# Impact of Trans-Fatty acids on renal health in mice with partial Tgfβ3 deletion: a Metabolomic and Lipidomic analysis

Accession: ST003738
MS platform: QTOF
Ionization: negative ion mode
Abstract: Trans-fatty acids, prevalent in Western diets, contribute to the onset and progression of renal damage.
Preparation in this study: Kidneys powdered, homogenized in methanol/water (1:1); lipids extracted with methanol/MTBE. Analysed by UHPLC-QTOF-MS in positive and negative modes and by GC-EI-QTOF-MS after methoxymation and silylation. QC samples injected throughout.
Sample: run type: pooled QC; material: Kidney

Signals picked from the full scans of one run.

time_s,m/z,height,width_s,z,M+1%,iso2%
814,791.588,1.1e3,14,-,-,-
815,892.086,2.2e3,91,1,89,-
815,952.105,1.3e3,64,1,73,-
815,798.556,9.1e2,13,-,-,-
817,845.538,2.8e3,41,1,35,29
817,912.516,1.6e3,43,1,53,-
817,201.896,1.1e3,128,-,-,-
818,872.469,1.3e3,17,-,-,-
818,209.928,1.3e3,210,-,-,-
818,1013.032,1.2e3,13,-,-,-
818,927.423,1.2e3,32,-,-,-
818,789.533,1.1e3,38,-,-,-
818,311.962,1.0e3,65,-,-,-
818,954.497,9.6e2,38,-,-,-
819,804.479,3.1e3,17,-,-,-
819,966.468,1.2e3,20,-,-,-
819,68.996,1.0e3,29,-,-,-
820,906.110,1.2e3,124,-,-,-
820,963.134,9.5e2,53,-,-,-
821,904.111,3.7e3,85,-,-,-
821,898.482,3.6e3,13,1,53,-
821,990.029,2.2e3,14,2,134,-
821,1013.523,1.7e3,15,-,-,-
821,975.418,1.0e3,12,-,-,-
821,1044.409,9.4e2,10,-,-,-
821,940.458,9.2e2,8,-,-,-
822,907.430,3.0e3,14,-,-,-
822,760.548,2.1e3,21,-,-,-
822,805.483,1.9e3,17,-,-,-
822,976.423,1.8e3,14,1,48,57
822,1054.520,1.6e3,18,1,94,-
822,892.468,1.5e3,17,1,83,-
822,967.472,1.1e3,16,-,-,-
822,838.558,1.0e3,26,-,-,-
822,924.484,9.4e2,23,-,-,-
823,908.435,3.7e3,14,1,46,34
823,744.497,3.2e3,19,-,-,-
823,832.551,1.7e3,19,-,-,-
823,862.434,1.0e3,12,-,-,-
823,910.512,1.0e3,29,-,-,-
824,1064.477,2.0e3,16,1,58,49
825,996.489,3.3e3,26,1,65,51
825,902.538,2.8e3,37,1,60,24
825,1048.499,1.5e3,36,1,51,-
825,981.515,1.5e3,42,-,-,-
825,239.903,1.1e3,46,-,-,-
825,1132.463,9.4e2,30,-,-,-
826,840.531,2.9e3,19,1,61,53
826,854.568,2.6e3,31,-,-,-
826,922.485,1.5e3,50,1,63,-
826,717.521,1.2e3,32,-,-,-
826,860.437,1.2e3,14,-,-,-
826,1109.471,1.1e3,39,-,-,-
827,163.924,2.4e3,62,-,-,-
827,837.548,1.4e3,29,-,-,-
828,999.503,1.3e3,35,-,-,-
829,850.486,1.2e3,22,-,-,-
829,303.233,1.1e3,16,-,-,-
830,852.486,1.2e3,16,-,-,-
830,838.432,1.2e3,20,-,-,-
830,255.233,1.1e3,22,-,-,-
830,943.474,1.0e3,21,1,68,-
830,915.454,1.0e3,17,-,-,-
830,901.482,9.9e2,21,-,-,-
830,911.523,9.3e2,29,-,-,-
831,720.497,2.5e3,25,-,-,-
831,1020.411,9.7e2,22,-,-,-
832,869.459,2.0e3,20,1,44,-
832,886.508,1.9e3,11,1,48,41
832,872.483,1.4e3,17,-,-,-
832,1000.498,1.1e3,12,-,-,-
833,980.512,2.9e3,39,-,-,-
833,951.419,1.8e3,22,-,-,-
833,819.541,1.7e3,39,-,-,-
833,836.480,1.4e3,19,-,-,-
833,1041.483,1.1e3,39,-,-,-
833,888.437,1.0e3,13,-,-,-
834,952.424,2.2e3,18,-,-,-
834,868.465,2.0e3,21,-,-,-
834,938.610,1.1e3,12,-,-,-
835,1000.523,2.3e3,23,-,-,-
836,925.442,1.1e3,16,-,-,-
836,1023.044,1.1e3,15,2,104,-
836,737.552,9.8e2,28,-,-,-
837,872.551,2.6e3,40,-,-,-
837,937.609,1.9e3,13,-,-,-
837,1000.042,1.6e3,11,-,-,-
837,942.469,1.5e3,36,-,-,-
837,957.517,9.9e2,83,-,-,-
838,221.025,2.1e3,132,-,-,-
838,818.536,1.1e3,68,-,-,-
839,1004.510,2.0e3,32,-,-,-
839,940.537,1.6e3,33,-,-,-
839,1030.520,1.4e3,32,-,-,-
840,979.507,2.9e3,35,-,-,-
840,965.532,1.3e3,32,-,-,-
840,1016.479,1.3e3,34,-,-,-
840,1001.514,1.0e3,59,-,-,-
841,972.490,2.8e3,29,1,53,52
841,166.042,1.1e3,10,-,-,-
841,989.509,9.7e2,31,1,93,-
841,1110.471,9.6e2,36,-,-,-
841,933.513,9.2e2,24,-,-,-
842,1040.479,1.4e3,33,-,-,-
842,1031.529,1.2e3,28,1,70,-
842,683.442,1.0e3,10,-,-,-
842,952.491,9.2e2,40,-,-,-
843,105.014,3.4e3,147,-,-,-
843,1003.510,3.2e3,30,-,-,-
843,878.529,2.0e3,22,1,57,-
843,165.939,1.9e3,63,-,-,-
843,817.533,1.1e3,29,-,-,-
844,584.526,2.9e3,12,1,38,-
844,939.536,2.0e3,37,-,-,-
844,932.513,1.8e3,36,-,-,-
844,794.531,1.1e3,32,-,-,-
845,975.501,1.1e3,34,-,-,-
845,921.611,1.0e3,21,-,-,-
845,447.978,9.6e2,22,-,-,-
846,838.500,2.6e3,21,-,-,-
846,948.490,2.5e3,35,-,-,-
846,736.549,1.9e3,36,-,-,-
846,916.445,1.3e3,28,-,-,-
846,1024.506,1.2e3,44,-,-,-
846,137.898,9.7e2,6,-,-,-
847,887.550,1.5e3,17,-,-,-
847,878.583,1.4e3,30,-,-,-
847,696.496,1.2e3,39,-,-,-
847,1017.483,1.1e3,32,1,83,-
847,906.490,9.8e2,17,-,-,-
848,1085.472,1.1e3,34,-,-,-
848,1045.935,1.0e3,223,-,-,-
848,201.897,9.7e2,14,-,-,-
849,608.526,2.0e3,16,1,50,-
849,1013.049,1.8e3,11,2,120,-
849,839.503,1.5e3,21,-,-,-
849,893.551,1.4e3,35,-,-,-
849,962.133,1.4e3,77,1,86,74
849,243.890,1.0e3,25,-,-,-
849,910.614,9.5e2,13,-,-,-
850,905.111,2.1e3,87,-,-,-
850,1036.551,1.4e3,11,-,-,-
850,207.976,1.4e3,130,-,-,-
850,356.030,1.0e3,11,-,-,-
851,281.008,3.1e3,24,-,-,-
851,1006.520,1.3e3,68,-,-,-
851,787.569,1.2e3,35,-,-,-
852,828.095,3.3e3,12,-,-,-
852,811.565,3.1e3,24,-,-,-
852,253.919,2.7e3,195,-,-,-
852,854.520,1.6e3,11,-,-,-
852,734.499,1.4e3,25,-,-,-
853,858.562,3.2e3,22,1,63,-
853,352.861,1.3e3,11,-,-,-
853,948.157,1.1e3,127,-,-,-
853,327.184,9.9e2,72,-,-,-
853,1037.051,9.6e2,9,-,-,-
853,166.866,9.6e2,32,-,-,-
854,1007.529,1.1e3,40,-,-,-
855,933.447,2.6e3,15,-,-,-
855,786.562,2.3e3,32,-,-,-
855,900.574,1.3e3,22,-,-,-
855,1002.441,1.3e3,16,-,-,-
855,999.523,1.2e3,5,-,-,-
855,967.107,9.3e2,23,-,-,-
856,993.484,1.2e3,47,-,-,-
856,918.474,1.1e3,28,-,-,-
856,814.501,1.1e3,16,-,-,-
856,919.474,1.1e3,18,-,-,-
857,934.452,3.2e3,15,1,48,37
857,785.516,2.4e3,24,1,41,-
857,950.491,1.4e3,43,1,73,-
857,798.561,1.1e3,15,-,-,-
858,847.440,1.5e3,22,-,-,-
858,1003.442,9.6e2,8,-,-,-
859,672.497,2.1e3,20,1,42,-
859,944.561,1.9e3,20,1,54,-
859,953.435,1.2e3,52,-,-,-
859,129.937,9.5e2,13,-,-,-
859,888.450,9.2e2,20,-,-,-
861,915.441,1.1e3,29,-,-,-
862,225.006,1.4e3,97,-,-,-
862,884.502,9.6e2,11,-,-,-
863,899.503,1.2e3,23,-,-,-
863,954.442,1.2e3,24,-,-,-
863,887.456,1.0e3,14,-,-,-
864,925.496,2.4e3,37,-,-,-
864,992.480,1.9e3,37,-,-,-
864,834.625,1.4e3,15,1,57,-
864,966.490,9.7e2,25,-,-,-
865,876.498,1.9e3,23,1,56,-
865,864.449,1.5e3,27,-,-,-
865,1023.436,9.6e2,26,-,-,-
866,978.439,2.5e3,28,1,56,-
866,898.501,2.4e3,25,-,-,-
866,956.515,2.4e3,41,-,-,-
866,912.533,2.3e3,22,-,-,-
866,895.475,2.2e3,29,1,44,-
866,908.510,2.0e3,36,-,-,-
866,977.434,1.7e3,28,-,-,-
866,969.491,1.6e3,31,-,-,-
866,951.471,1.2e3,8,-,-,-
866,831.516,1.2e3,16,-,-,-
866,725.443,1.2e3,14,-,-,-
866,1060.465,9.2e2,34,-,-,-
867,926.495,2.8e3,38,1,64,48
867,951.460,1.4e3,13,1,73,-
867,850.492,1.1e3,38,1,60,-
867,303.234,1.1e3,16,-,-,-
867,913.459,1.0e3,32,-,-,-
868,864.501,1.0e3,28,-,-,-
869,977.525,1.9e3,22,1,59,-
869,782.570,1.5e3,30,-,-,-
869,941.478,1.2e3,22,-,-,-
869,929.530,1.1e3,24,-,-,-
869,914.451,1.0e3,26,-,-,-
869,923.497,1.0e3,41,-,-,-
870,912.455,2.4e3,24,-,-,-
870,894.480,2.2e3,30,-,-,-
870,968.485,1.9e3,30,-,-,-
870,845.554,1.6e3,32,-,-,-
870,962.466,1.4e3,30,1,68,-
870,980.447,1.2e3,30,-,-,-
870,1046.428,1.0e3,27,1,68,-
871,719.542,2.6e3,32,1,31,-
871,913.526,1.2e3,29,-,-,-
872,769.538,1.7e3,42,-,-,-
872,970.495,9.3e2,36,-,-,-
872,994.481,9.2e2,49,-,-,-
873,976.502,1.5e3,50,-,-,-
873,941.527,9.2e2,23,-,-,-
874,985.472,3.1e3,20,-,-,-
875,955.517,3.4e3,34,-,-,-
875,1015.514,1.4e3,35,-,-,-
875,987.479,1.2e3,23,-,-,-
875,1054.461,1.1e3,25,-,-,-
876,1054.466,1.1e3,16,-,-,-
877,1021.521,2.7e3,21,1,57,42
877,810.560,2.2e3,9,-,-,-
877,1014.041,1.2e3,11,1,50,-
877,327.183,9.5e2,11,-,-,-
878,984.467,2.6e3,20,-,-,-
878,1030.472,1.9e3,19,1,62,-
878,986.475,1.8e3,22,-,-,-
878,999.509,9.4e2,32,-,-,-
879,991.037,2.7e3,12,2,118,-
879,831.581,2.7e3,35,-,-,-
879,1016.500,1.7e3,21,1,60,-
879,1037.477,1.2e3,36,1,73,-
879,858.543,1.1e3,8,-,-,-
879,843.551,1.0e3,25,-,-,-
880,1005.521,1.4e3,34,-,-,-
880,128.933,9.9e2,43,-,-,-
881,951.473,1.3e3,10,-,-,-
881,975.510,1.1e3,27,-,-,-
882,1052.455,1.4e3,22,-,-,-
882,876.482,1.1e3,13,-,-,-
882,607.039,1.0e3,49,-,-,-
882,880.519,9.9e2,13,-,-,-
883,892.442,3.0e3,15,1,50,-
883,882.488,2.8e3,14,1,62,-
883,891.436,2.3e3,15,-,-,-
883,796.523,2.0e3,32,-,-,-
883,1053.459,1.7e3,17,-,-,-
883,728.523,1.1e3,17,-,-,-
883,965.545,1.0e3,40,-,-,-
883,256.955,9.6e2,16,-,-,-
884,960.432,1.2e3,13,1,54,-
884,327.185,9.8e2,5,-,-,-
885,1029.519,1.4e3,43,-,-,-
885,820.515,1.1e3,11,-,-,-
885,1089.506,1.0e3,21,-,-,-
886,964.542,1.5e3,76,-,-,-
886,989.544,1.2e3,38,-,-,-
886,865.577,1.1e3,26,-,-,-
887,299.027,2.0e3,167,-,-,-
888,816.574,3.0e3,24,1,53,-
889,1004.045,1.3e3,14,1,74,-
890,840.579,3.7e3,31,-,-,-
890,898.539,1.2e3,11,-,-,-
890,533.021,1.0e3,52,-,-,-
891,867.436,3.0e3,17,-,-,-
891,988.545,1.7e3,42,-,-,-
891,884.492,1.5e3,17,-,-,-
891,376.928,9.9e2,198,-,-,-
892,858.490,3.4e3,19,1,56,31
893,841.579,1.7e3,22,-,-,-
893,936.433,1.4e3,19,1,59,47
893,303.233,1.0e3,28,-,-,-
893,57.952,1.0e3,9,-,-,-
893,902.583,9.7e2,25,-,-,-
894,852.481,1.3e3,19,-,-,-
894,853.468,1.2e3,19,-,-,-
895,777.603,1.1e3,31,-,-,-
898,1095.494,9.3e2,27,-,-,-
899,973.556,2.6e3,31,1,42,-
899,808.587,1.4e3,34,-,-,-
899,108.989,1.0e3,28,-,-,-
899,963.139,9.9e2,55,-,-,-
900,1013.529,3.0e3,28,1,69,34
900,1050.501,1.7e3,30,1,61,54
900,1040.539,1.5e3,26,-,-,-
900,821.553,1.3e3,47,-,-,-
900,193.996,9.6e2,9,-,-,-
901,941.551,2.0e3,37,-,-,-
902,966.537,1.9e3,38,-,-,-
902,984.513,1.6e3,37,1,65,57
902,829.095,1.5e3,41,-,-,-
903,700.524,2.6e3,27,1,33,-
903,981.522,2.4e3,36,-,-,-
903,983.522,2.2e3,40,-,-,-
903,188.949,1.0e3,8,-,-,-
903,244.973,9.9e2,31,-,-,-
903,907.575,9.4e2,22,-,-,-
904,979.130,1.6e3,54,1,62,-
904,1041.548,1.4e3,26,-,-,-
904,1009.541,1.4e3,28,1,56,43
904,1002.514,9.5e2,53,-,-,-
905,923.629,3.5e3,12,1,59,-
905,725.459,1.3e3,22,-,-,-
906,967.539,1.8e3,28,-,-,-
906,770.382,9.7e2,23,-,-,-
907,149.907,9.2e2,50,-,-,-
908,751.457,2.4e3,18,1,45,-
908,950.506,2.2e3,37,1,68,-
908,934.526,1.6e3,21,-,-,-
908,882.609,1.3e3,18,-,-,-
908,90.905,9.6e2,27,-,-,-
908,871.559,9.1e2,18,-,-,-
909,780.411,1.0e3,13,-,-,-
909,964.137,1.0e3,60,-,-,-
910,1018.498,1.1e3,38,-,-,-
911,934.452,1.1e3,10,-,-,-
911,977.504,9.4e2,14,-,-,-
912,856.515,3.1e3,20,1,62,-
912,909.512,2.5e3,19,-,-,-
912,958.522,1.0e3,59,-,-,-
912,1004.687,9.5e2,9,-,-,-
913,1140.761,1.5e3,13,1,69,-
914,709.461,1.5e3,13,1,47,-
914,903.485,1.2e3,18,-,-,-
914,987.481,1.1e3,19,-,-,-
915,955.545,2.6e3,21,-,-,-
915,821.636,9.7e2,18,-,-,-
915,985.448,9.2e2,23,-,-,-
916,797.535,1.7e3,24,1,61,-
917,830.947,3.3e3,153,-,-,-
917,917.452,2.8e3,21,-,-,-
917,842.524,2.0e3,24,-,-,-
917,986.459,1.5e3,20,-,-,-
918,1005.048,1.6e3,15,-,-,-
918,102.934,1.4e3,41,-,-,-
918,978.446,1.4e3,21,-,-,-
918,928.564,1.2e3,19,-,-,-
918,951.459,1.1e3,24,-,-,-
918,954.507,1.0e3,20,-,-,-
919,956.545,1.6e3,16,-,-,-
919,225.006,1.4e3,131,-,-,-
919,752.549,1.1e3,23,-,-,-
920,920.540,1.6e3,7,-,-,-
920,969.493,1.3e3,19,-,-,-
920,128.878,1.0e3,23,-,-,-
920,1091.425,9.6e2,15,1,72,-
921,1023.438,2.2e3,18,1,61,-
921,1005.539,9.6e2,15,-,-,-
922,956.455,2.7e3,22,1,37,-
922,1004.045,1.6e3,15,2,139,-
922,962.459,1.5e3,19,-,-,-
922,941.473,1.4e3,25,-,-,-
922,906.507,1.2e3,22,1,68,-
922,866.592,1.0e3,32,-,-,-
922,831.950,9.4e2,77,-,-,-
923,894.467,3.1e3,22,1,55,-
923,180.987,3.0e3,7,-,-,-
923,922.556,1.4e3,37,-,-,-
923,980.937,1.4e3,278,-,-,-
924,902.599,1.7e3,17,1,51,-
924,968.487,1.6e3,22,-,-,-
924,159.982,1.2e3,24,-,-,-
924,381.232,1.1e3,25,-,-,-
924,921.499,1.0e3,7,-,-,-
925,884.504,2.7e3,17,-,-,-
925,674.512,2.1e3,15,1,49,-
925,896.559,1.3e3,6,-,-,-
925,1150.746,9.6e2,11,-,-,-
925,942.475,9.6e2,21,-,-,-
926,935.464,2.7e3,14,-,-,-
926,865.595,2.2e3,30,-,-,-
926,1030.703,1.9e3,10,1,66,-
926,952.502,1.5e3,43,-,-,-
926,924.512,1.4e3,16,-,-,-
926,352.859,1.2e3,7,-,-,-
926,890.467,9.6e2,19,-,-,-
927,926.510,3.5e3,15,1,56,-
927,936.467,3.5e3,13,1,49,32
927,994.492,1.1e3,22,1,76,-
927,159.894,9.4e2,21,-,-,-
928,1004.455,1.2e3,13,1,58,-
928,889.471,9.3e2,18,-,-,-
929,726.536,1.8e3,19,-,-,-
